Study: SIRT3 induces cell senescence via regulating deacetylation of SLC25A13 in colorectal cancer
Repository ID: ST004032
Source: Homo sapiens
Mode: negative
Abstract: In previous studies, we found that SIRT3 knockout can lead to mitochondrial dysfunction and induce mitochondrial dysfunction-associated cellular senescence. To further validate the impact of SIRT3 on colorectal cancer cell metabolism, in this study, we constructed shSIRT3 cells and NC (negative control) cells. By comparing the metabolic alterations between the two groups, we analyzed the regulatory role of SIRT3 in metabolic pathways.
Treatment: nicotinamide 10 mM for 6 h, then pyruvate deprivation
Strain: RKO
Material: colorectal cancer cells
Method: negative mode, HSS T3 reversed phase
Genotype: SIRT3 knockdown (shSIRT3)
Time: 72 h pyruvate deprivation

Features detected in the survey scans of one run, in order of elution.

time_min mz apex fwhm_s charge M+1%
13.25 172.061 9.9e5 30 - -
13.25 163.061 8.9e5 25 - -
13.25 92.024 8.7e5 30 - -
13.25 171.066 8.1e5 51 - -
13.25 329.247 7.3e5 4 - -
13.25 147.066 6.8e5 22 - -
13.25 90.008 6.3e5 52 - -
13.25 198.077 6.1e5 22 - -
13.25 116.024 5.9e5 55 - -
13.25 213.088 5.7e5 55 - -
13.25 298.201 5.4e5 6 - -
13.25 175.061 4.7e5 24 - -
13.25 318.254 4.6e5 6 - -
13.25 225.088 4.4e5 29 - -
13.25 93.008 4.0e5 55 - -
13.25 200.092 3.8e5 21 - -
13.25 299.222 3.7e5 6 - -
13.25 183.066 3.6e5 23 - -
13.25 418.258 3.5e5 4 - -
13.25 188.056 3.3e5 25 - -
13.25 218.067 3.2e5 6 - -
13.25 382.144 3.1e5 7 - -
13.25 91.028 3.1e5 34 - -
13.25 210.077 3.0e5 23 - -
13.25 214.072 2.7e5 13 - -
13.25 173.045 2.6e5 51 - -
13.25 252.099 2.5e5 21 - -
13.25 159.029 2.4e5 56 - -
13.25 132.018 2.4e5 13 - -
13.25 199.072 2.3e5 23 - -
13.25 108.055 2.3e5 17 - -
13.25 177.076 2.3e5 10 - -
13.25 232.083 2.2e5 23 - -
13.25 169.050 2.1e5 38 - -
13.25 160.061 2.1e5 29 - -
13.25 82.039 2.0e5 16 - -
13.25 166.060 2.0e5 22 - -
13.25 140.045 1.9e5 33 - -
13.25 360.266 1.8e5 7 - -
13.25 193.071 1.8e5 7 - -
13.25 190.072 1.7e5 21 - -
13.25 489.256 1.7e5 12 - -
13.25 158.034 1.6e5 19 - -
13.25 148.061 1.6e5 41 - -
13.27 429.172 1.4e6 5 1 38
13.27 110.034 1.0e6 94 - -
13.27 446.375 3.8e5 14 1 31
13.27 114.934 3.3e5 26 - -
13.27 162.066 1.8e5 21 - -
13.27 369.136 1.6e5 5 - -
13.28 460.309 3.4e5 4 - -
13.28 196.024 2.7e5 11 - -
13.28 239.104 2.1e5 23 - -
13.28 176.045 2.0e5 77 - -
13.28 146.034 1.9e5 51 - -
13.28 106.043 1.8e5 12 - -
13.30 130.039 1.0e6 12 - -
13.30 120.018 2.9e5 89 - -
13.30 275.010 2.6e5 7 - -
13.31 96.835 2.5e5 5 - -
13.35 358.241 4.3e5 5 - -
13.35 215.127 2.1e5 13 - -
13.35 289.067 1.6e5 19 - -
13.36 368.243 2.1e6 4 1 20
13.36 350.232 1.5e6 5 1 23
13.36 279.232 1.4e6 6 1 18
13.36 352.248 1.4e6 4 - -
13.36 311.222 8.2e5 4 - -
13.36 364.248 6.2e5 4 - -
13.36 285.242 5.8e5 4 - -
13.36 295.227 5.5e5 5 - -
13.36 692.617 5.1e5 16 - -
13.36 293.211 4.9e5 4 - -
13.36 165.018 4.7e5 6 - -
13.36 199.096 4.1e5 7 - -
13.36 408.159 3.5e5 5 - -
13.36 344.269 3.2e5 4 - -
13.36 115.923 3.1e5 8 - -
13.36 201.112 3.1e5 6 - -
13.36 144.055 3.0e5 47 - -
13.36 380.243 3.0e5 4 - -
13.36 325.237 2.9e5 6 - -
13.36 309.206 2.9e5 5 - -
13.36 334.238 2.6e5 4 - -
13.36 307.227 2.4e5 4 - -
13.36 313.237 2.2e5 7 - -
13.36 138.029 2.0e5 29 - -
13.36 155.034 2.0e5 11 - -
13.36 554.477 2.0e5 8 - -
13.36 325.202 2.0e5 12 - -
13.36 115.959 1.6e5 8 - -
13.38 131.035 1.5e6 10 1 9
13.38 133.050 8.5e5 44 - -
13.38 475.287 7.0e5 10 - -
13.38 212.093 2.7e5 30 - -
13.38 381.245 2.1e5 9 - -
13.38 189.040 1.6e5 4 - -
13.41 248.972 9.9e5 33 - -
13.41 329.247 7.5e5 4 - -
13.41 489.275 6.6e5 22 1 34
